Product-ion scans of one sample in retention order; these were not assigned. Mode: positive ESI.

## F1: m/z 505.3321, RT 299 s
<moz>104.059 110.072 116.074 120.081 131.003 132.006 152.058 156.074 171.085 183.109 209.027 215.903 223.009 227.103 228.132 231.123 232.125 248.110 275.773 291.141 326.979 329.222 343.778 345.964 355.884 359.252 475.737 505.335</moz>
<I>10 11 16 11 17 10 11 14 10 11 10 12 13 22 10 13 11 10 10 11 14 13 11 12 10 11 14 100</I>

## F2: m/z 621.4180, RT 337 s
<moz>131.002 155.086 162.054 169.166 214.998 227.109 259.117 282.993 345.036 381.900 393.995 394.070 398.959 400.819 402.955 405.045 413.288 425.038 433.932 467.036 475.017 484.956 488.930 489.906 492.850 507.020 520.891 621.417</moz>
<I>11 11 26 13 14 13 14 11 10 12 13 14 11 10 13 11 12 10 9 12 12 12 14 14 13 11 12 100</I>

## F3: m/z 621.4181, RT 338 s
<moz>110.071 118.100 120.984 123.126 129.097 149.012 149.996 180.101 193.060 218.085 243.988 270.948 279.998 284.960 309.035 322.929 341.089 375.915 377.871 412.057 415.968 435.479 469.014 483.032 493.023 514.023 529.118 621.420</moz>
<I>10 8 10 10 7 11 9 7 9 10 12 7 10 10 8 9 7 9 8 8 9 8 8 8 8 11 8 100</I>

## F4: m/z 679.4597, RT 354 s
<moz>151.006 159.072 159.090 175.136 184.986 217.099 220.944 251.021 299.200 309.122 360.255 369.150 426.198 429.789 462.976 477.989 480.444 494.007 502.464 504.976 551.336 559.281 590.996 604.013 607.007 648.942 660.529 679.459</moz>
<I>9 9 12 11 10 9 10 9 9 11 11 9 11 10 11 9 14 9 11 12 10 11 9 12 9 9 9 100</I>

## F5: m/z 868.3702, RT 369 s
<moz>453.167 454.172 455.169 456.177</moz>
<I>100 33 13 6</I>

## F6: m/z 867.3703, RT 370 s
<moz>438.187 453.166 454.169 455.168 456.167</moz>
<I>5 100 30 19 6</I>

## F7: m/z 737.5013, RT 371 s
<moz>106.893 129.106 149.133 181.089 194.881 205.008 233.171 358.808 393.281 426.170 437.188 439.191 447.869 453.330 469.169 488.873 514.261 564.974 570.023 611.128 612.239 639.994 644.130 651.963 659.058 717.520 722.791 737.499</moz>
<I>14 13 18 12 11 17 15 14 13 11 21 12 12 15 12 11 10 13 14 15 14 12 12 14 11 16 11 100</I>

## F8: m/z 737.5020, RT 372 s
<moz>149.014 151.006 167.027 175.130 223.012 227.106 246.993 273.099 277.082 323.887 343.122 401.930 410.118 431.030 437.189 442.844 443.007 454.158 471.989 476.114 510.014 511.506 549.508 597.184 643.187 654.240 666.803 737.501</moz>
<I>7 7 6 6 8 8 7 6 6 7 6 6 6 6 12 6 8 6 6 6 6 8 9 6 6 8 6 100</I>

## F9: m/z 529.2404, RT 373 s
<moz>159.014 164.146 176.061 217.067 246.975 258.925 336.924 393.021 397.491 437.193 437.294 438.195 439.194</moz>
<I>4 7 4 4 5 4 4 4 4 100 4 34 11</I>

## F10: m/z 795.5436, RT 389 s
<moz>98.988 110.069 126.056 126.949 136.006 151.007 158.901 219.778 269.157 289.054 383.253 402.799 438.187 443.098 461.766 465.014 540.010 553.027 569.325 580.124 594.863 631.088 647.317 665.160 686.102 696.152 705.446 795.540</moz>
<I>14 15 10 16 11 13 11 10 10 16 11 13 11 14 10 16 14 12 10 10 11 11 10 12 11 10 12 100</I>

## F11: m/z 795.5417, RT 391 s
<moz>149.024 151.008 209.122 227.172 233.174 278.944 285.157 354.973 365.956 378.950 382.895 414.772 426.272 436.175 465.949 494.002 520.905 529.693 541.929 590.836 605.005 638.978 658.466 711.011 721.001 722.026 793.617 795.542</moz>
<I>9 9 10 16 11 9 9 13 10 10 11 10 9 9 13 11 9 12 10 11 11 11 9 11 10 12 10 100</I>

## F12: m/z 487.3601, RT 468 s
<moz>133.073 138.910 140.070 164.936 166.927 175.039 183.152 191.068 198.912 201.099 244.926 253.965 263.039 275.271 278.231 292.169 293.853 312.951 337.205 371.100 374.786 395.156 432.769 446.743 461.211 463.237 485.271 487.361</moz>
<I>13 8 9 8 10 14 8 7 11 10 9 9 15 6 9 10 7 10 10 5 7 6 6 5 12 7 13 100</I>

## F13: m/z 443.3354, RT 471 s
<moz>53.991 102.093 130.086 134.995 149.009 172.032 177.075 182.051 187.172 192.877 198.990 202.107 207.028 233.086 237.930 257.137 274.895 277.817 301.284 340.320 352.106 356.222 367.353 367.658 416.921 428.685 441.385 443.333</moz>
<I>8 9 11 10 10 9 10 11 10 7 9 10 9 10 7 7 8 9 7 7 9 12 11 9 11 8 16 100</I>

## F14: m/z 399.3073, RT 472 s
<moz>89.056 106.076 142.935 174.910 225.145 234.956 241.120 293.169 298.169 311.307 324.026 353.230 355.426 357.273 397.277 399.309</moz>
<I>8 11 6 9 11 8 7 6 7 5 10 7 9 7 7 100</I>

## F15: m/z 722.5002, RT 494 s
<moz>101.071 177.067 199.091 239.235 239.275 242.846 265.161 303.802 325.244 335.029 347.893 426.995 439.203 496.264 517.811 552.315 577.527 578.510 579.542 580.539 583.433 608.396 660.381 663.527 685.431 686.435 719.342 719.774</moz>
<I>13 10 9 9 14 9 11 10 10 10 11 11 9 10 11 12 10 10 19 11 9 10 10 12 100 13 9 10</I>

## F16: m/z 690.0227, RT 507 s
<moz>151.147 186.205 239.130 239.240 240.131 313.273 331.281 353.265 354.268 355.272 356.276 357.740 359.245 359.747 360.240 360.750 379.793 459.239 479.249 480.245 525.372 551.359 685.425 686.279 686.441 687.442 687.509 688.449</moz>
<I>18 18 17 65 30 52 36 56 65 100 41 34 54 33 58 17 15 19 27 16 24 17 15 15 73 63 16 20</I>

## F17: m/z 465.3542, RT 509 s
<moz>102.090 103.076 123.119 132.098 133.929 134.998 142.950 175.033 184.950 212.125 220.020 222.976 279.722 299.063 304.141 311.302 312.863 328.327 332.244 354.247 366.671 420.244 421.206 447.352 449.330 454.287 463.317 465.350</moz>
<I>7 7 6 18 7 7 8 5 13 7 6 6 8 7 5 12 7 9 6 7 5 7 5 5 5 6 7 100</I>

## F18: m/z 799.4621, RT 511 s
<moz>101.095 138.907 140.065 140.905 140.962 144.941 176.066 256.289 294.876 301.074 339.058 341.342 344.992 353.265 354.146 354.273 441.192 465.357 466.361 466.404 467.346 469.108 549.491 551.328 551.508 552.340 554.332 702.328</moz>
<I>8 9 7 14 8 7 6 7 8 7 11 7 9 100 9 29 8 10 11 8 8 7 9 7 7 7 7 9</I>

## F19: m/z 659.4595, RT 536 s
<moz>107.968 157.105 162.072 175.041 176.082 181.943 186.129 224.013 266.951 313.211 313.278 327.823 369.807 372.230 403.781 467.336 495.264 519.789 549.507 549.656 551.328 551.490 554.861 607.392 607.462 608.378 608.433 649.620</moz>
<I>10 10 14 9 10 10 11 9 10 10 10 11 9 10 12 9 45 13 11 9 58 11 13 100 11 15 14 11</I>

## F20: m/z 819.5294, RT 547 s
<moz>155.118 157.083 176.064 184.887 190.895 250.946 265.249 273.181 284.822 295.154 303.989 305.235 316.209 354.270 467.208 480.240 484.352 538.695 549.497 601.764 609.749 651.142 678.310 685.437 686.444 687.460 756.433 802.218</moz>
<I>13 40 10 14 13 12 17 10 12 12 11 10 11 12 13 15 11 10 10 11 11 14 11 100 26 10 10 10</I>

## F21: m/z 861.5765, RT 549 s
<moz>98.923 176.063 197.135 198.077 199.129 201.071 202.174 232.067 254.104 269.993 376.986 381.054 391.257 392.887 429.245 450.963 462.689 465.340 477.073 489.343 513.247 523.367 663.501 685.431 687.452 733.713 826.159 859.527</moz>
<I>10 11 12 15 100 10 12 11 12 11 11 13 14 11 12 10 13 10 10 12 11 12 14 25 10 10 12 10</I>

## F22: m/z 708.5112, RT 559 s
<moz>355.982 363.200 367.654 381.309 425.227 439.193 440.205 442.338 495.264 495.336 496.273 543.972 548.134 551.187 551.330 552.329 553.336 559.276 607.390 607.488 608.391 609.401 612.909 663.451 664.451 665.462 669.310 705.516</moz>
<I>5 6 6 5 5 6 8 7 49 10 19 6 5 6 52 39 7 5 100 7 50 19 5 73 24 15 6 9</I>

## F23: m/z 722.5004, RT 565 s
<moz>495.270 551.326 552.322 607.388 663.453 685.436 686.439</moz>
<I>5 8 5 10 7 100 13</I>

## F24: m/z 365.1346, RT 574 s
<moz>183.184 185.888 211.055 299.142 305.155 305.690 307.311 307.684 309.217 324.335 326.335 363.261</moz>
<I>100 64 71 75 70 41 26 35 68 72 54 61</I>

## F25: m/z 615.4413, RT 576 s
<moz>101.077 132.098 133.091 146.910 176.074 179.139 206.940 223.139 226.947 229.054 283.280 310.144 316.191 320.063 331.172 331.241 357.118 364.390 420.239 471.268 498.268 530.334 589.394 599.809 613.430 613.474 613.566 615.440</moz>
<I>9 7 8 7 13 8 9 8 9 8 8 7 7 8 8 9 7 9 10 8 7 7 7 7 14 7 8 100</I>

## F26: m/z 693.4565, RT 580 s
<moz>125.099 211.099 212.091 227.128 341.160 345.063 377.296 397.227 408.177 408.362 437.213 439.017 472.297 479.304 505.349 505.407 551.509 552.335 565.269 641.279 649.389 655.320 691.443 691.481 691.517 691.918 691.954 693.456</moz>
<I>8 14 9 8 10 9 8 8 8 8 14 7 8 8 16 9 10 9 9 9 8 7 10 9 12 9 7 100</I>

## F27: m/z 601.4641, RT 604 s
<moz>87.062 89.058 133.084 141.064 175.131 184.891 187.975 207.097 254.047 256.206 259.165 333.342 343.774 393.352 399.224 413.858 421.263 441.297 493.940 529.332 530.485 553.555 598.520 598.897 599.362 599.473 599.546 601.464</moz>
<I>7 7 9 8 8 7 9 7 7 8 10 7 7 7 10 8 9 7 9 7 7 7 11 8 8 8 8 100</I>

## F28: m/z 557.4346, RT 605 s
<moz>107.968 118.083 132.988 137.132 145.099 149.131 165.164 187.104 194.069 201.088 215.123 225.223 243.848 255.173 277.224 284.814 339.051 346.774 457.278 458.291 482.402 493.000 509.987 513.357 515.304 554.383 554.861 557.440</moz>
<I>10 10 10 11 9 13 10 12 13 12 9 10 12 10 9 10 9 9 12 10 11 9 11 9 11 9 11 100</I>

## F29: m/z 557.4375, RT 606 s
<moz>184.892 193.118 197.127 204.062 211.101 251.125 264.948 274.928 314.208 324.725 327.208 343.145 355.809 389.129 438.520 459.437 483.377 514.361 515.312 517.417 532.576 534.178 537.781 553.850 554.300 554.562 554.880 557.440</moz>
<I>9 8 6 7 10 7 7 7 7 8 9 8 10 8 11 7 7 7 7 9 9 8 8 10 8 11 8 100</I>

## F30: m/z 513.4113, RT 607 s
<moz>133.089 135.041 135.082 149.133 169.119 175.031 184.885 190.093 200.136 228.237 256.267 256.308 283.264 284.175 284.265 289.095 303.840 318.813 394.323 395.113 438.820 444.808 469.306 473.320 474.307 497.251 511.308 513.412</moz>
<I>4 5 4 4 4 4 5 4 5 3 4 4 6 3 5 4 4 5 4 3 3 4 5 4 3 4 4 100</I>

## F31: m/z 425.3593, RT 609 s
<moz>84.042 101.061 131.047 135.002 147.115 176.069 184.889 190.903 261.150 277.131 293.104 324.327 339.172 363.822 373.194 381.272 405.365 422.685 423.253 423.310 425.359</moz>
<I>6 5 7 6 4 4 5 6 4 4 5 4 5 3 6 7 7 3 4 5 100</I>

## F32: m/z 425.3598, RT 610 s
<moz>107.968 123.925 163.114 163.147 165.169 175.021 184.889 203.083 245.141 261.066 278.175 286.839 319.321 325.091 337.110 345.835 355.374 357.138 358.134 361.298 391.348 409.136 409.414 411.250 425.360</moz>
<I>6 5 7 7 5 9 5 5 5 6 7 5 7 7 5 6 5 8 7 5 4 5 4 4 100</I>

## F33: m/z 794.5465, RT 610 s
<moz>108.088 117.088 130.158 131.160 132.100 132.118 175.131 177.088 197.087 235.093 251.135 284.822 299.146 301.140 326.777 375.183 390.028 402.716 457.294 551.335 607.388 608.400 621.349 633.018 663.452 664.456 665.463 794.557</moz>
<I>10 25 42 11 10 13 10 9 22 10 8 16 9 12 9 9 8 10 8 15 12 13 8 8 100 56 24 14</I>

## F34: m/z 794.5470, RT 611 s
<moz>80.949 101.095 130.159 132.100 158.123 175.134 203.120 216.926 233.175 250.256 263.138 349.254 371.142 372.158 395.175 423.874 441.284 480.470 552.335 607.391 608.396 608.405 629.097 663.452 664.453 665.456 783.737 792.146</moz>
<I>14 11 11 10 13 21 11 10 20 11 12 10 13 11 11 11 14 10 18 45 14 21 12 100 33 14 12 12</I>

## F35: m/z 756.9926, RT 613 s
<moz>72.951 87.044 102.099 115.084 155.081 176.068 191.901 200.122 203.133 204.138 229.128 247.155 258.165 263.122 319.206 330.825 341.210 418.810 457.280 475.283 568.670 589.291 663.428 669.515 669.947 753.487 754.534 756.993</moz>
<I>14 40 26 27 16 15 17 38 28 17 23 16 30 14 15 17 17 16 17 17 17 16 15 15 19 19 17 100</I>

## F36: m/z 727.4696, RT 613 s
<moz>70.081 87.047 133.084 200.122 203.123 205.193 210.109 229.151 239.152 255.164 287.185 328.983 364.205 367.181 373.232 385.170 427.282 428.989 499.247 523.753 535.326 564.629 685.430 686.302 686.440 687.442 723.482 727.475</moz>
<I>12 13 10 23 11 9 11 12 9 8 10 9 13 9 12 10 9 10 10 10 9 15 100 13 68 14 9 27</I>

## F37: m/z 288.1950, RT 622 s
<moz>119.070 133.050 145.054 146.058 147.063 147.154 158.061 160.109 162.058 172.069 174.059 175.062 176.050 176.071 181.812 184.889 186.056 186.227 187.056 188.070 188.123 189.075 190.080 200.069 202.089 203.084 286.176 288.192</moz>
<I>8 8 10 23 31 6 9 8 19 10 10 100 9 27 5 11 61 10 11 51 12 9 12 10 14 8 48 61</I>

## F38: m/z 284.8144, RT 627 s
<moz>63.977 91.051 93.922 110.930 128.051 130.070 132.077 133.057 146.061 146.081 147.069 160.034 160.067 174.052 175.063 176.143 184.897 185.016 186.055 187.058 188.068 198.103 200.074 214.087 218.091 226.110 238.867 243.972</moz>
<I>8 9 8 11 20 10 9 12 11 12 11 10 13 8 40 10 11 15 100 18 32 8 10 8 8 8 7 10</I>

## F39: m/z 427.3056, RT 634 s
<moz>107.965 116.053 132.105 134.022 151.153 176.066 222.965 225.108 226.955 240.157 243.074 257.033 267.710 270.995 275.108 301.144 311.290 319.290 320.851 337.966 370.968 371.168 411.369 425.220 425.294 425.362 425.400 427.302</moz>
<I>11 12 16 15 9 12 13 10 10 13 12 12 11 10 10 9 12 12 10 15 11 23 11 12 20 34 9 100</I>

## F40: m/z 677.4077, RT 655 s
<moz>131.039 142.935 172.035 176.066 179.136 256.910 307.206 313.183 315.297 342.779 350.988 353.813 393.797 425.041 429.001 438.971 439.061 549.283 553.394 589.356 605.381 615.110 619.016 620.431 621.001 632.722 675.507 677.416</moz>
<I>18 20 18 18 15 15 20 24 14 15 18 15 22 19 23 14 18 16 23 16 21 17 14 21 16 23 18 100</I>

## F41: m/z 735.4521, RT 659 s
<moz>157.130 163.112 174.973 176.062 210.900 214.142 233.165 244.930 298.998 299.101 304.967 329.265 337.855 362.921 366.356 374.313 464.856 571.909 602.999 619.651 623.422 674.696 675.476 682.272 697.502 732.538 733.496 735.443</moz>
<I>12 14 12 25 13 21 15 14 13 14 18 15 14 13 12 15 14 20 14 13 12 14 14 15 12 17 40 100</I>

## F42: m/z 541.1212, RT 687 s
<moz>90.973 119.087 135.000 147.070 176.065 184.889 233.918 248.881 256.296 260.280 268.998 274.267 282.284 283.278 285.030 298.905 301.064 328.382 346.978 348.951 371.164 373.172 374.198 424.977 458.948 497.518 538.336 541.122</moz>
<I>14 20 21 18 23 20 16 14 15 15 17 18 22 16 15 20 18 19 14 24 25 18 17 16 14 15 16 100</I>

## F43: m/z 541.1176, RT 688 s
<moz>134.017 135.020 161.011 164.919 169.054 176.060 195.039 200.865 206.891 210.050 225.040 256.285 257.136 268.274 269.872 282.054 283.049 302.060 304.977 358.972 371.158 415.217 503.609 523.306 538.416 539.413 539.510 541.118</moz>
<I>14 11 9 12 10 16 12 14 13 12 12 16 11 14 12 13 12 9 13 12 14 11 10 9 11 9 11 100</I>

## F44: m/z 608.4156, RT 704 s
<moz>90.975 109.097 118.972 120.083 135.020 176.071 184.889 208.028 216.923 228.198 233.909 240.960 242.958 243.941 255.234 270.974 278.941 340.011 342.262 344.977 371.164 385.187 400.211 458.088 588.872 595.097 605.395 608.423</moz>
<I>11 14 13 13 11 20 14 13 12 10 10 14 10 13 10 13 10 21 12 13 18 11 17 16 14 11 18 100</I>

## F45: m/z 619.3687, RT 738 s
<moz>135.122 162.055 176.073 177.120 216.918 228.084 337.052 340.877 343.016 344.140 348.973 349.167 357.150 377.304 391.011 392.987 415.134 415.284 435.948 446.979 465.328 481.954 547.019 573.347 617.342 617.393 617.461 619.372</moz>
<I>10 13 16 9 12 12 11 7 11 10 11 9 13 8 11 11 8 10 9 10 8 10 11 11 11 12 18 100</I>

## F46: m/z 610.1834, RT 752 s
<moz>57.054 167.053 176.072 190.961 203.154 207.032 225.044 239.095 281.049 285.013 296.111 308.292 312.046 321.171 344.987 355.069 355.111 356.070 357.068 373.078 401.047 405.966 420.001 420.999 427.316 465.015 490.057 588.877</moz>
<I>11 13 13 11 14 12 14 25 16 28 14 13 13 12 14 100 16 28 13 12 12 12 14 12 12 12 15 12</I>

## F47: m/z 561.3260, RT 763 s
<moz>90.980 133.082 163.050 167.104 176.063 200.950 226.941 258.103 282.277 286.068 301.888 329.117 357.134 371.184 403.179 458.955 479.303 479.965 513.391 515.284 515.315 524.746 536.381 549.424 558.186 558.444 559.381 561.328</moz>
<I>11 10 10 10 14 9 8 9 9 12 11 12 10 9 9 14 11 9 8 11 16 8 12 9 8 13 40 100</I>

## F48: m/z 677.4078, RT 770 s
<moz>120.083 218.922 282.074 283.267 283.304 316.209 398.050 450.343 457.318 474.537 483.364 504.329 532.860 536.413 537.395 538.398 539.389 541.397 603.579 611.026 612.988 618.527 624.435 625.906 640.402 646.948 675.450 677.412</moz>
<I>11 12 11 10 14 15 12 9 13 8 9 8 11 14 29 53 22 13 10 11 9 10 10 9 9 9 10 100</I>

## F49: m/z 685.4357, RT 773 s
<moz>118.089 158.964 175.028 212.238 229.007 268.959 272.154 282.088 334.018 338.213 343.122 429.097 430.078 432.679 444.816 528.213 540.385 541.383 545.359 552.354 552.845 585.759 638.889 683.431 683.559 683.624 683.788 685.443</moz>
<I>7 7 6 6 6 9 5 5 7 4 6 5 6 4 5 7 5 6 4 6 5 5 4 12 6 4 5 100</I>

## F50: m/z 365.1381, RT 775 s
<moz>158.967 183.184 227.026 336.170 347.171 363.171</moz>
<I>88 70 100 65 61 43</I>

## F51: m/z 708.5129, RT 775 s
<moz>133.983 136.009 174.955 175.037 200.951 232.771 312.044 362.940 487.368 495.270 496.268 530.831 538.249 551.328 552.336 553.343 591.525 607.250 607.394 608.397 663.455 663.565 664.458 665.480 704.768 705.539 706.444 706.508</moz>
<I>10 13 10 12 13 10 19 10 10 42 27 11 18 55 34 14 10 13 96 29 100 11 23 10 13 11 12 16</I>

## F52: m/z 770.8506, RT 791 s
<moz>109.074 110.068 111.097 117.093 158.965 161.021 190.922 210.899 226.951 227.955 228.951 238.950 243.947 286.916 294.937 362.856 362.927 404.913 430.914 447.901 450.491 489.968 498.908 566.892 616.838 625.508 666.826 685.521</moz>
<I>12 25 24 9 20 12 12 14 100 17 18 9 11 9 16 15 59 10 29 16 11 15 17 19 9 10 13 10</I>

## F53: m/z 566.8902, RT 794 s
<moz>82.033 90.977 95.915 96.920 158.013 158.966 159.968 210.054 215.124 216.921 226.952 227.949 242.849 244.964 267.049 281.297 282.280 284.296 292.873 294.938 298.019 301.212 307.263 311.295 362.922 430.912 504.869 564.611</moz>
<I>5 19 6 5 6 47 4 6 5 5 100 4 6 5 5 6 7 6 5 5 7 4 4 5 4 6 6 5</I>

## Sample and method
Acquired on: maXis
Study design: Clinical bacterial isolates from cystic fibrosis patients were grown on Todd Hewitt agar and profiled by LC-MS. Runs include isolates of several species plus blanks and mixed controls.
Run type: blank
Study: CF Strains Todd Hewitt Agar
MassIVE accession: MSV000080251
